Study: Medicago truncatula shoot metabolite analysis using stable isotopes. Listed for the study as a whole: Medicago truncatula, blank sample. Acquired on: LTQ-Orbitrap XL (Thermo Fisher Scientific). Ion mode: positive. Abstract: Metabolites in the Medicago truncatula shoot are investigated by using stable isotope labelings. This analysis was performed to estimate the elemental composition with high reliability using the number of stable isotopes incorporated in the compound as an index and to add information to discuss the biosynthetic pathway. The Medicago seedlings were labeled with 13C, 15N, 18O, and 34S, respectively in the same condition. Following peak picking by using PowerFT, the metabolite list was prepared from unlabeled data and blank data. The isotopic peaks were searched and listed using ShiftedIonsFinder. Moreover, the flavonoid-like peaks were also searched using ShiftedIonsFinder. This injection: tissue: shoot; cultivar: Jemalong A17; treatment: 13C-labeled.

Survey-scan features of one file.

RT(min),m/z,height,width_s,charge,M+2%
13.28,263.162,1.4e5,9,-,-
13.28,285.144,1.3e5,9,-,-
13.31,331.635,6.7e5,11,-,-
13.31,329.628,4.6e5,11,-,-
13.31,329.126,2.6e5,11,-,-
13.31,660.255,2.2e5,13,-,-
13.31,661.259,2.2e5,13,1,24
13.31,659.252,1.9e5,11,-,-
13.31,328.625,1.5e5,11,-,-
13.31,658.249,1.3e5,11,-,-
13.34,259.149,6.3e5,12,1,-
13.34,275.172,5.6e5,12,-,-
13.34,281.131,5.5e5,12,1,-
13.34,258.145,4.4e5,13,-,-
13.34,304.207,4.0e5,12,1,-
13.34,274.168,3.0e5,13,-,-
13.34,303.203,2.7e5,12,-,-
13.34,257.142,2.3e5,13,-,-
13.34,279.124,1.8e5,13,-,-
13.34,169.565,1.3e5,13,2,-
13.34,302.200,1.3e5,12,-,-
13.37,280.127,3.8e5,13,-,-
13.37,223.127,2.8e5,10,-,-
13.37,222.124,1.8e5,10,-,-
13.48,195.088,6.3e5,115,-,-
13.48,171.149,4.4e5,443,-,-
13.48,125.986,3.6e5,86,-,-
13.48,293.129,3.0e5,11,-,-
13.48,292.126,2.1e5,11,-,-
13.48,294.133,2.0e5,11,-,-
13.48,175.108,1.3e5,11,-,-
13.55,262.159,3.0e5,11,-,-
13.55,263.162,2.6e5,11,-,-
13.55,261.155,2.2e5,11,-,-
13.55,279.185,1.9e5,11,-,-
13.55,284.141,1.6e5,11,-,-
13.55,260.152,1.5e5,11,-,-
13.55,280.189,1.5e5,11,-,-
13.55,278.182,1.4e5,11,-,-
13.55,283.137,1.3e5,11,-,-
